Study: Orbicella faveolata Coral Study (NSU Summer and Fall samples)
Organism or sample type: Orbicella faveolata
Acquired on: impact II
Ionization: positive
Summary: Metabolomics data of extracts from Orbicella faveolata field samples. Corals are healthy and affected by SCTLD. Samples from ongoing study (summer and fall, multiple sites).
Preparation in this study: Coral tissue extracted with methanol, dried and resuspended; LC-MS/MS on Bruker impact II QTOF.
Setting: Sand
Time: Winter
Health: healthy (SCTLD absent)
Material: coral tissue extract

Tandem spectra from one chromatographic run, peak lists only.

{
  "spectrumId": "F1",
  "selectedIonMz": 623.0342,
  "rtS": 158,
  "peaks": {"623.030": 100.0,"540.007": 67.8,"477.990": 43.9,"393.971": 34.4,"351.960": 28.3,"475.994": 26.6,"331.954": 24.2,"413.980": 23.2,"455.987": 21.8,"289.944": 15.6}
}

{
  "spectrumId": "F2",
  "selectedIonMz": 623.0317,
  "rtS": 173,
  "peaks": {"623.032": 100.0,"540.006": 63.6,"393.971": 45.1,"477.989": 38.2,"475.992": 33.0,"558.017": 26.9,"413.976": 25.0,"289.942": 21.4,"455.988": 20.4,"351.960": 20.3}
}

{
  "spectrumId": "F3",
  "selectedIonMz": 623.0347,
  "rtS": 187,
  "peaks": {"623.032": 100.0,"540.007": 66.8,"393.972": 39.2,"477.989": 33.3,"475.994": 25.6,"413.976": 23.9,"558.018": 23.2,"455.988": 22.9,"331.954": 22.3,"415.971": 19.0}
}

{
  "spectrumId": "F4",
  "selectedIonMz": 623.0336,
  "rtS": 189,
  "peaks": {"623.032": 100.0,"540.007": 70.4,"477.991": 36.6,"558.017": 30.7,"393.970": 29.5,"475.996": 24.5,"331.951": 23.9,"455.989": 22.9,"290.929": 18.1,"413.977": 17.5}
}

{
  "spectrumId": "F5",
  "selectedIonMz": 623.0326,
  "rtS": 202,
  "peaks": {"623.032": 100.0,"540.007": 76.9,"393.972": 49.5,"477.989": 44.1,"475.995": 34.5,"455.990": 28.3,"331.953": 27.3,"558.014": 26.0,"289.944": 20.5,"415.971": 19.4}
}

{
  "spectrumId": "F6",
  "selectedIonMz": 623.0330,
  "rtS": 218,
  "peaks": {"623.031": 100.0,"540.008": 70.1,"393.973": 42.7,"477.991": 34.7,"413.977": 31.7,"331.955": 30.1,"558.018": 29.9,"475.992": 28.0,"455.986": 26.3,"289.943": 21.3}
}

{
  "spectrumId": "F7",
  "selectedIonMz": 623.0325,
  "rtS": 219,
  "peaks": {"623.032": 100.0,"540.008": 81.6,"477.990": 45.4,"393.970": 42.3,"475.993": 32.0,"331.956": 26.8,"558.020": 25.9,"455.987": 24.6,"415.973": 22.2,"413.975": 21.3}
}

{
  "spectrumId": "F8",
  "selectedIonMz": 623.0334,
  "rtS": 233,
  "peaks": {"623.032": 100.0,"540.006": 75.1,"477.988": 46.9,"393.970": 40.4,"558.018": 36.8,"331.954": 36.2,"475.994": 33.7,"455.991": 24.1,"415.971": 22.1,"351.959": 18.8}
}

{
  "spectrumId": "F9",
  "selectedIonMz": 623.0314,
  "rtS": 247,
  "peaks": {"623.032": 100.0,"540.008": 97.0,"477.990": 47.2,"558.015": 41.8,"393.972": 34.4,"413.977": 33.6,"475.992": 33.0,"331.951": 28.0,"455.986": 27.3}
}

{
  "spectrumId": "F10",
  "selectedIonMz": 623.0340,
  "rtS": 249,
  "peaks": {"623.032": 100.0,"540.007": 82.5,"393.974": 35.1,"475.995": 33.4,"558.018": 33.1,"455.990": 32.2,"331.953": 30.8,"477.989": 27.6,"413.976": 25.4,"415.974": 22.6}
}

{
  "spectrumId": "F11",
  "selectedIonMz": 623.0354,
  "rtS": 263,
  "peaks": {"623.032": 100.0,"540.008": 82.5,"393.971": 47.0,"477.992": 35.9,"558.017": 34.4,"455.989": 29.1,"475.996": 26.5,"331.953": 24.3,"289.942": 20.2}
}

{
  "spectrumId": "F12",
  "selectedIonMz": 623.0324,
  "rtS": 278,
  "peaks": {"623.031": 100.0,"540.007": 71.6,"477.991": 43.2,"331.954": 35.3,"393.974": 33.8,"558.016": 33.2,"475.995": 25.5,"415.973": 23.0,"413.980": 22.1}
}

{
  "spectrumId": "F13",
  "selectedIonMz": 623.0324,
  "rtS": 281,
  "peaks": {"623.032": 100.0,"540.007": 75.5,"393.971": 38.6,"477.992": 31.7,"475.993": 28.3,"558.018": 26.7,"331.956": 22.0,"455.989": 20.3}
}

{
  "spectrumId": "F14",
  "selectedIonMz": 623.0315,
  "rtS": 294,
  "peaks": {"623.032": 100.0,"540.006": 72.1,"393.972": 34.7,"475.993": 33.2,"477.988": 31.0,"455.989": 29.4,"351.961": 20.3}
}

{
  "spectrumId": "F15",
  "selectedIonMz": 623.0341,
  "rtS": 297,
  "peaks": {"623.033": 100.0,"540.006": 82.9,"477.988": 50.9,"393.970": 41.6,"331.955": 41.2,"558.018": 29.5,"455.988": 28.0,"413.977": 24.6}
}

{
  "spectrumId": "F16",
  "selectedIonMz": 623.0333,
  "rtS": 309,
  "peaks": {"623.031": 100.0,"540.007": 86.1,"477.988": 34.9,"393.970": 31.1,"475.995": 25.7,"455.987": 25.2}
}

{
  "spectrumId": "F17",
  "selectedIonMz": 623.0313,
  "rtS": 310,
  "peaks": {"623.031": 100.0,"540.009": 71.7,"393.972": 42.3,"477.991": 38.3,"413.977": 32.7,"331.953": 26.8,"455.990": 22.1}
}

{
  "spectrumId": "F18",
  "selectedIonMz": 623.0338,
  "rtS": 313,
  "peaks": {"623.028": 100.0,"540.007": 77.9,"475.993": 35.9,"413.977": 35.2,"477.989": 35.2,"393.973": 34.6}
}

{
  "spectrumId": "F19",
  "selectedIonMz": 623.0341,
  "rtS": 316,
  "peaks": {"623.030": 100.0,"540.009": 88.3,"393.973": 56.1,"477.988": 46.8,"475.995": 38.2,"558.019": 37.2}
}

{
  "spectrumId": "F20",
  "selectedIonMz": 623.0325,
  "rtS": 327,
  "peaks": {"623.030": 100.0,"540.006": 82.2,"393.969": 43.4,"558.016": 35.0,"477.989": 33.0,"413.975": 32.3,"475.993": 29.3,"289.943": 25.0}
}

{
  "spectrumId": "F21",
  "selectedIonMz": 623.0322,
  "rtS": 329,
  "peaks": {"623.031": 100.0,"540.007": 61.0,"477.991": 44.9,"393.973": 34.1,"475.992": 28.0,"413.977": 25.4}
}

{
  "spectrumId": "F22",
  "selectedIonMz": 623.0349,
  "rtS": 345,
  "peaks": {"623.035": 100.0,"540.007": 86.5,"477.990": 39.3,"558.018": 32.5,"393.971": 28.8,"455.989": 28.1}
}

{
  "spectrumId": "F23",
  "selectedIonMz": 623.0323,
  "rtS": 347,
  "peaks": {"623.030": 100.0,"540.007": 64.9,"393.970": 32.1,"477.991": 29.6,"455.989": 29.3,"475.997": 24.8,"289.942": 19.9}
}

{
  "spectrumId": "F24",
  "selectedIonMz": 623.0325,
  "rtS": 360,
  "peaks": {"623.030": 100.0,"540.008": 84.7,"477.992": 36.4,"393.970": 34.8,"351.959": 34.5,"331.954": 29.9,"558.016": 29.0,"475.992": 26.2,"415.975": 23.2}
}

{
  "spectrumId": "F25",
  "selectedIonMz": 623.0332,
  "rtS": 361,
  "peaks": {"623.028": 100.0,"540.008": 87.1,"393.971": 40.7,"477.990": 40.1,"475.994": 38.5,"331.954": 34.2}
}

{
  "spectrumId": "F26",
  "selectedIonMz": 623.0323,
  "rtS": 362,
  "peaks": {"623.030": 100.0,"540.007": 60.1,"393.971": 46.4,"477.990": 40.3,"415.972": 22.6,"558.015": 22.5,"475.992": 22.2}
}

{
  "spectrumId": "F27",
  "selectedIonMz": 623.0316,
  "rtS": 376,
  "peaks": {"623.031": 100.0,"540.006": 80.7,"477.990": 44.9,"393.970": 43.0,"455.988": 42.3,"475.995": 36.3}
}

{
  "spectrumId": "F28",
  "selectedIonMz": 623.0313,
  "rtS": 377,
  "peaks": {"540.006": 100.0,"623.029": 94.0,"393.972": 48.4,"558.017": 41.5,"331.952": 40.4,"477.989": 39.1}
}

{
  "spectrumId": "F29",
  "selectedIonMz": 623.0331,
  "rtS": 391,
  "peaks": {"623.032": 100.0,"540.006": 88.3,"393.971": 34.7,"475.997": 33.3}
}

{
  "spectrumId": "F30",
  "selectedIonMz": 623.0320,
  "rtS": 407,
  "peaks": {"623.032": 100.0,"540.007": 58.9,"393.971": 33.6,"455.987": 24.4}
}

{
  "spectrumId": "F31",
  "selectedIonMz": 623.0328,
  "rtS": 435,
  "peaks": {"623.032": 100.0,"540.006": 68.2,"477.992": 37.4,"558.017": 30.4,"455.988": 26.3,"289.943": 20.4}
}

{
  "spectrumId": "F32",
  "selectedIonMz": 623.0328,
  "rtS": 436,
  "peaks": {"623.031": 100.0,"540.005": 62.5,"331.953": 29.1,"475.993": 28.6,"393.968": 24.6}
}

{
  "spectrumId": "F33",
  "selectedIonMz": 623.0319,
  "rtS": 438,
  "peaks": {"623.029": 100.0,"540.005": 75.1,"477.991": 36.0,"558.023": 34.5,"393.971": 34.2}
}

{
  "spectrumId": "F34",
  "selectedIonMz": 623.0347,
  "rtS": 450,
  "peaks": {"623.032": 100.0,"540.007": 66.9,"477.990": 35.7,"393.972": 31.0,"475.991": 30.8}
}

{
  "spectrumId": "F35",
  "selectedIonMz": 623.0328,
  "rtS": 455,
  "peaks": {"540.008": 100.0,"623.031": 97.1,"393.970": 53.6,"455.985": 37.0,"477.990": 36.1,"331.954": 35.2,"475.990": 31.7}
}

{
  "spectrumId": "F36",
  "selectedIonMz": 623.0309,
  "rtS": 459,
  "peaks": {"623.030": 100.0,"540.006": 68.2,"477.991": 41.8,"393.971": 36.3,"455.987": 25.4,"475.994": 21.7}
}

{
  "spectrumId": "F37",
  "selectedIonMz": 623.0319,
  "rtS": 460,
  "peaks": {"623.031": 100.0,"540.009": 80.1,"477.988": 36.7,"558.016": 32.1}
}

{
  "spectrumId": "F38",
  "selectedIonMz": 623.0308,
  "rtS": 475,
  "peaks": {"623.033": 100.0,"540.008": 79.2,"477.991": 34.2,"393.971": 33.1,"558.019": 27.8}
}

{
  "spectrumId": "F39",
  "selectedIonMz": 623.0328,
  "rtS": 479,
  "peaks": {"623.031": 100.0,"540.006": 81.5,"393.971": 47.2,"475.991": 39.0,"477.989": 36.2}
}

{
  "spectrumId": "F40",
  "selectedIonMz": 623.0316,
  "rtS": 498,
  "peaks": {"623.030": 100.0,"540.005": 94.3,"393.971": 34.1,"289.945": 25.5}
}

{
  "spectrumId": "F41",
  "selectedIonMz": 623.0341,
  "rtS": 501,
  "peaks": {"623.030": 100.0,"540.006": 63.8,"393.972": 48.1,"477.990": 44.9,"413.978": 37.2,"475.992": 34.3,"455.985": 28.0}
}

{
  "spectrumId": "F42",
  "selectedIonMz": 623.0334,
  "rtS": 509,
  "peaks": {"623.032": 100.0,"540.004": 70.2,"477.991": 38.3,"475.992": 29.5}
}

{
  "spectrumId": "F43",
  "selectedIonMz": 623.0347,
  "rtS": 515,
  "peaks": {"623.032": 100.0,"540.004": 74.3,"477.991": 38.4,"393.973": 35.3,"331.953": 34.1}
}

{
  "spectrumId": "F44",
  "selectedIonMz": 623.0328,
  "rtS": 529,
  "peaks": {"623.031": 100.0,"540.006": 73.5,"477.989": 40.3,"393.971": 40.1,"475.993": 32.7,"413.978": 29.2,"558.018": 26.2}
}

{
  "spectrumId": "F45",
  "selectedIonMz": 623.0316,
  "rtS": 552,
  "peaks": {"623.032": 100.0,"540.006": 92.4,"477.991": 42.2,"393.971": 34.9,"413.977": 30.9}
}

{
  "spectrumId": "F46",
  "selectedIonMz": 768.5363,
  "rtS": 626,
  "peaks": {"376.260": 100.0,"398.241": 91.7,"393.286": 36.9,"377.264": 21.4,"394.287": 10.5,"378.267": 2.7}
}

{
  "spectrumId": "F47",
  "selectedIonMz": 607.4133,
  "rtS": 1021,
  "peaks": {"607.411": 100.0,"333.243": 3.8,"550.257": 3.7,"184.074": 3.3,"91.054": 2.8,"105.070": 2.5}
}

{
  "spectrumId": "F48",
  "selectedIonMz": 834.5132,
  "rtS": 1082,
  "peaks": {"277.180": 100.0,"184.074": 93.2,"834.512": 45.4,"137.060": 22.4,"249.186": 20.7,"278.184": 17.1,"832.582": 15.8,"649.502": 13.3,"617.477": 11.5,"802.488": 9.9}
}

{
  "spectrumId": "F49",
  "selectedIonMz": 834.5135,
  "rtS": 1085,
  "peaks": {"277.180": 100.0,"184.073": 90.2,"834.511": 39.1,"137.060": 25.9,"249.186": 19.7,"278.184": 18.4,"649.501": 14.0,"617.477": 12.0,"832.584": 10.5,"802.484": 9.7}
}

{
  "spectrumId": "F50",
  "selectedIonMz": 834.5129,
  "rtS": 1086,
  "peaks": {"277.180": 100.0,"184.074": 84.4,"834.511": 49.9,"137.060": 21.5,"249.185": 20.8,"278.185": 16.0,"649.503": 15.5,"617.477": 15.3,"832.583": 13.8,"231.174": 13.3}
}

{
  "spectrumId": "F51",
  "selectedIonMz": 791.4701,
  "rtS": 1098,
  "peaks": {"184.073": 100.0,"791.467": 55.1,"515.265": 8.1,"517.277": 6.0,"86.096": 4.3,"185.077": 4.2,"243.085": 3.6,"125.000": 3.4,"518.281": 2.8}
}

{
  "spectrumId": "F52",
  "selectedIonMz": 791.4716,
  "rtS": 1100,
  "peaks": {"184.073": 100.0,"791.468": 38.8,"185.076": 7.1,"515.260": 6.0,"517.280": 5.7,"125.000": 4.0,"243.084": 3.5,"86.097": 3.1,"104.107": 2.6}
}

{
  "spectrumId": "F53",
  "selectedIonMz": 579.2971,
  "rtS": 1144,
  "peaks": {"579.296": 100.0,"564.274": 44.6,"184.074": 18.9,"565.277": 15.0,"422.247": 14.1,"477.229": 12.7,"407.223": 6.9,"476.219": 6.5,"421.239": 5.8,"118.087": 5.8}
}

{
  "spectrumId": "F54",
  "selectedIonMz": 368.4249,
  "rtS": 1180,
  "peaks": {"368.425": 100.0,"284.295": 14.5,"366.373": 13.9,"285.299": 4.9}
}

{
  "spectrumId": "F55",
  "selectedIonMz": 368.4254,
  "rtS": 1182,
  "peaks": {"368.426": 100.0,"366.373": 12.2,"284.294": 11.2,"285.298": 4.2}
}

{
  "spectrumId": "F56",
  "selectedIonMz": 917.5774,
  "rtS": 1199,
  "peaks": {"917.575": 100.0,"579.261": 20.2,"639.282": 16.3,"580.265": 13.2,"607.254": 11.8,"565.246": 10.1,"552.274": 8.3,"885.550": 7.1,"640.283": 6.9,"608.258": 4.9}
}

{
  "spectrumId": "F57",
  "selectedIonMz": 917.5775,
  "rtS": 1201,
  "peaks": {"917.576": 100.0,"579.262": 22.7,"639.281": 21.5,"580.264": 15.1,"607.255": 13.3,"552.274": 13.2,"565.245": 11.2,"885.552": 9.1,"640.285": 7.0,"503.244": 5.6}
}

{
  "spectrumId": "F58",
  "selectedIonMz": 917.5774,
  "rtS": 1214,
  "peaks": {"917.576": 100.0,"579.260": 23.0,"639.281": 20.9,"607.255": 11.9,"565.245": 10.9,"580.265": 10.7,"552.270": 10.6,"885.550": 9.4,"551.263": 6.0,"503.244": 5.9}
}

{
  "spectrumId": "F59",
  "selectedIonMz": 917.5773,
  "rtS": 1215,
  "peaks": {"917.577": 100.0,"579.261": 20.9,"639.282": 19.3,"565.244": 12.8,"607.256": 12.6,"580.266": 11.5,"552.273": 10.9,"640.286": 8.1,"885.550": 6.9,"551.265": 6.6}
}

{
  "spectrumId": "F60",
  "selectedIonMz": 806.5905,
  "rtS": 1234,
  "peaks": {"184.074": 100.0,"806.591": 92.3,"804.557": 6.0,"236.149": 4.8,"522.380": 3.6,"520.366": 3.5,"185.078": 3.4,"86.097": 3.1,"104.107": 3.0,"144.103": 2.8}
}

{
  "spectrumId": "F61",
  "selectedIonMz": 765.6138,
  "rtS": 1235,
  "peaks": {"184.073": 100.0,"765.612": 36.7,"402.300": 25.4,"116.071": 7.0,"403.304": 6.3,"461.373": 5.1,"185.076": 4.5,"86.097": 3.2,"125.000": 3.1}
}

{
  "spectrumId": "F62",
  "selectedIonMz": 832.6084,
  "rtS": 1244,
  "peaks": {"832.607": 100.0,"184.074": 27.1,"829.554": 4.5,"520.366": 3.3,"185.077": 3.2,"830.555": 3.1,"236.151": 2.8,"144.103": 1.9}
}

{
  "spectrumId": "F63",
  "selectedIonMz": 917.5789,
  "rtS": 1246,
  "peaks": {"917.577": 100.0,"579.261": 19.7,"639.283": 17.9,"552.274": 13.1,"607.256": 12.0,"551.267": 10.5,"580.267": 9.7,"565.245": 9.6,"640.284": 7.5,"885.551": 6.9}
}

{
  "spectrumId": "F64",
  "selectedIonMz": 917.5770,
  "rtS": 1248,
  "peaks": {"917.576": 100.0,"579.259": 18.4,"639.282": 17.6,"552.272": 12.8,"580.265": 11.2,"607.255": 10.5,"551.266": 9.6,"565.245": 8.7,"640.285": 7.0,"885.551": 5.8}
}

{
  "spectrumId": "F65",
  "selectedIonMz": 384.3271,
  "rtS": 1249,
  "peaks": {"384.326": 100.0,"91.055": 10.0,"382.355": 4.0}
}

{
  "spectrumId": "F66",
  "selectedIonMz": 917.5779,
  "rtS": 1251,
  "peaks": {"917.577": 100.0,"579.261": 20.4,"639.281": 19.3,"552.273": 14.0,"607.256": 13.1,"580.267": 10.6,"551.268": 10.0,"565.248": 8.7,"640.286": 6.6,"885.550": 6.5}
}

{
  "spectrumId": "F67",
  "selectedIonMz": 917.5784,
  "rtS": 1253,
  "peaks": {"917.576": 100.0,"579.261": 18.8,"639.282": 15.6,"552.273": 11.3,"607.254": 10.5,"580.268": 10.0,"551.267": 9.1,"565.245": 7.7,"640.286": 6.0,"885.553": 5.7}
}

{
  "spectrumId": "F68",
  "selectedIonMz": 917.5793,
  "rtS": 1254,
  "peaks": {"917.577": 100.0,"579.260": 21.5,"639.283": 17.0,"552.272": 12.3,"607.254": 11.7,"580.263": 10.2,"551.265": 9.8,"565.245": 8.5,"640.285": 6.7,"885.552": 6.4}
}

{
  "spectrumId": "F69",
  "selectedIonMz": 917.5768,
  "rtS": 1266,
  "peaks": {"917.578": 100.0,"579.261": 18.1,"639.282": 16.4,"552.272": 9.7,"551.268": 9.2,"580.268": 8.6,"607.253": 8.3,"565.246": 7.3,"640.283": 6.3,"503.246": 5.2}
}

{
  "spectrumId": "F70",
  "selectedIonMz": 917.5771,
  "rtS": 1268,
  "peaks": {"917.579": 100.0,"579.262": 17.2,"639.283": 17.0,"552.272": 12.2,"580.266": 9.4,"565.245": 8.8,"607.255": 8.4,"551.266": 7.3,"640.285": 6.5,"885.557": 5.7}
}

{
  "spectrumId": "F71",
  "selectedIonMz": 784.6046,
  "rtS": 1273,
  "peaks": {"184.074": 100.0,"784.607": 87.5,"782.587": 26.5,"236.150": 9.4,"185.077": 6.6,"86.097": 5.6,"104.108": 4.7}
}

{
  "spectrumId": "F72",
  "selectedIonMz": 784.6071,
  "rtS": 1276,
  "peaks": {"184.074": 100.0,"784.608": 71.9,"782.584": 19.8,"185.077": 8.3,"236.150": 6.1,"125.000": 3.7,"86.097": 3.5}
}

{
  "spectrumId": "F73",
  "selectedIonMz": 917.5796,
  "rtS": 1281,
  "peaks": {"917.577": 100.0,"579.260": 23.1,"639.284": 17.3,"580.267": 12.9,"607.256": 10.9,"565.244": 10.1,"552.273": 9.6,"885.553": 8.2,"640.288": 7.4,"503.245": 6.6}
}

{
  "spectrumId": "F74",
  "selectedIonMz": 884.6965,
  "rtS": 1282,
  "peaks": {"884.696": 100.0,"104.108": 53.7,"132.103": 18.4,"178.108": 3.0}
}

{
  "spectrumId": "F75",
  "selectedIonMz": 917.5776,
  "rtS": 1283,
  "peaks": {"917.577": 100.0,"639.282": 21.5,"579.262": 19.4,"552.273": 10.3,"607.255": 10.2,"580.265": 9.5,"565.245": 7.8,"640.286": 7.1,"885.551": 6.6,"551.267": 5.6}
}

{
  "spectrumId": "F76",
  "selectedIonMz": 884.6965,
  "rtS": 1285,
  "peaks": {"884.696": 100.0,"104.107": 48.7,"132.102": 14.9,"178.108": 2.8,"105.111": 2.6}
}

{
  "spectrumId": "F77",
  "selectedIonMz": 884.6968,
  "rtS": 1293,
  "peaks": {"884.696": 100.0,"104.107": 53.9,"132.102": 14.6,"105.111": 3.6,"178.107": 2.8}
}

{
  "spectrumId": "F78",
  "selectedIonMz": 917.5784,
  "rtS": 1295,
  "peaks": {"917.578": 100.0,"639.282": 21.3,"579.261": 20.4,"607.254": 12.7,"580.267": 11.2,"552.273": 10.6,"565.247": 9.9,"640.287": 8.8,"885.549": 5.9,"551.267": 5.5}
}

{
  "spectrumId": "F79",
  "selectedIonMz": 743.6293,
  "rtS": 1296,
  "peaks": {"184.074": 100.0,"743.629": 67.5,"380.316": 51.2,"116.071": 18.7,"381.321": 11.7,"439.391": 8.9,"185.078": 5.0,"741.615": 3.9,"86.097": 3.9,"125.000": 3.1}
}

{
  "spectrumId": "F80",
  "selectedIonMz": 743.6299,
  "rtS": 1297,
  "peaks": {"743.628": 100.0,"184.074": 86.9,"380.317": 75.5,"116.071": 24.5,"381.320": 16.5,"439.391": 13.8,"185.077": 5.6,"265.254": 5.5,"70.065": 4.1,"440.394": 3.3}
}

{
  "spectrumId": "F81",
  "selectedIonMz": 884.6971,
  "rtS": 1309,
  "peaks": {"884.693": 100.0,"104.107": 54.1,"132.101": 18.0,"105.111": 3.1,"86.096": 2.3}
}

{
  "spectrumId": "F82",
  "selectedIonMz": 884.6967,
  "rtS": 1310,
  "peaks": {"884.693": 100.0,"104.107": 47.3,"132.102": 17.3,"178.107": 3.0,"105.110": 2.6}
}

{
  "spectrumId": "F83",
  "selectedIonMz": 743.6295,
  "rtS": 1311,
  "peaks": {"743.627": 100.0,"380.315": 86.9,"184.073": 29.5,"116.071": 24.5,"381.319": 19.0,"439.389": 14.7,"265.252": 5.1,"70.065": 4.3,"440.392": 3.7,"336.326": 3.2}
}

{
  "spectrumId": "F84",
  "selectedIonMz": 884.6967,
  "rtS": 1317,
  "peaks": {"884.694": 100.0,"104.107": 51.0,"132.102": 18.3,"105.111": 3.1}
}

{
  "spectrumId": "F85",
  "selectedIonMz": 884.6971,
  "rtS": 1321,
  "peaks": {"884.695": 100.0,"104.107": 50.5,"132.102": 16.7,"178.107": 4.0,"105.110": 3.1}
}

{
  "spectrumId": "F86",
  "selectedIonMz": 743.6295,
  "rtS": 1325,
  "peaks": {"184.073": 100.0,"380.316": 64.4,"743.627": 56.0,"116.070": 21.8,"381.319": 15.9,"439.390": 10.5,"185.077": 5.4,"265.253": 4.6,"70.065": 4.5,"86.097": 4.2}
}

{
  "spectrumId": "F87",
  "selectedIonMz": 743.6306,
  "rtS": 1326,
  "peaks": {"184.073": 100.0,"743.627": 66.7,"380.316": 58.3,"116.071": 18.2,"381.320": 12.9,"439.390": 9.4,"185.077": 5.5,"265.252": 4.5,"86.097": 4.0,"125.000": 3.3}
}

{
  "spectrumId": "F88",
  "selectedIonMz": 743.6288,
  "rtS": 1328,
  "peaks": {"184.073": 100.0,"743.626": 70.8,"380.315": 54.2,"116.070": 19.0,"381.318": 11.8,"439.390": 8.8,"185.076": 5.6,"86.096": 4.0,"265.252": 3.6,"70.065": 3.3}
}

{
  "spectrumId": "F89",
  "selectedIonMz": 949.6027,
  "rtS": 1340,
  "peaks": {"949.602": 100.0,"671.305": 23.5,"672.310": 8.7,"670.300": 7.6,"673.310": 2.5,"656.278": 2.1}
}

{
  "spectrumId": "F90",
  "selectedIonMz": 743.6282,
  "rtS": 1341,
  "peaks": {"184.074": 100.0,"743.629": 28.8,"380.316": 23.9,"116.071": 9.3,"185.077": 6.3,"381.320": 5.3,"439.390": 4.3,"86.096": 4.1,"125.000": 2.9}
}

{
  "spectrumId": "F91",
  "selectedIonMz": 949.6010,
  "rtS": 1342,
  "peaks": {"949.602": 100.0,"671.305": 21.2,"672.312": 7.9,"670.299": 6.1,"655.276": 2.0}
}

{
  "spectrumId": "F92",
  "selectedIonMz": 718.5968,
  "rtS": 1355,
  "peaks": {"718.594": 100.0,"460.399": 75.7,"461.403": 24.5,"144.102": 6.2,"162.112": 6.1,"184.074": 5.3,"462.405": 3.4,"236.148": 3.2}
}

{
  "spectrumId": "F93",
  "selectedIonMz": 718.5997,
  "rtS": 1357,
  "peaks": {"718.595": 100.0,"460.399": 84.9,"461.402": 21.3,"144.102": 6.9,"162.112": 5.5,"462.403": 3.9,"184.073": 3.4}
}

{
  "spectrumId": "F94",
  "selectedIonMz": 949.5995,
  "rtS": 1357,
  "peaks": {"949.600": 100.0,"671.303": 20.3,"672.307": 6.8,"670.297": 5.3,"583.253": 4.0}
}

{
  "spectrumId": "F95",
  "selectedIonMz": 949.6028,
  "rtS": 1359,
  "peaks": {"949.601": 100.0,"671.308": 16.2,"672.310": 7.0,"670.295": 5.1}
}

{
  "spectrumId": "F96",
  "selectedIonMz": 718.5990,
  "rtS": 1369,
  "peaks": {"718.594": 100.0,"460.399": 92.3,"461.402": 25.6,"162.112": 5.8,"144.101": 5.7,"462.407": 4.3,"184.072": 2.7,"236.149": 2.3}
}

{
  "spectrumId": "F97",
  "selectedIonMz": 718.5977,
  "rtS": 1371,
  "peaks": {"718.596": 100.0,"460.399": 93.4,"461.404": 25.2,"162.112": 7.0,"144.102": 6.7,"184.073": 4.7,"462.404": 2.7,"236.148": 2.6}
}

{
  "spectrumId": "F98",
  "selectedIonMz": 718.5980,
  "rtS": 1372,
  "peaks": {"718.595": 100.0,"460.398": 86.5,"461.402": 21.8,"144.102": 5.3,"184.073": 4.3,"162.113": 4.2,"462.405": 3.7,"236.149": 2.3}
}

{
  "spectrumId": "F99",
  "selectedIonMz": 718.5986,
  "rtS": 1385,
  "peaks": {"718.598": 100.0,"460.401": 90.9,"461.405": 25.9,"144.102": 8.7,"184.073": 7.1,"162.112": 4.9,"236.151": 3.3}
}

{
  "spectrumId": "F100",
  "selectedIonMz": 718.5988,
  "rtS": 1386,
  "peaks": {"718.596": 100.0,"460.400": 87.9,"461.403": 20.1,"162.112": 5.9,"184.073": 5.1,"144.102": 5.0}
}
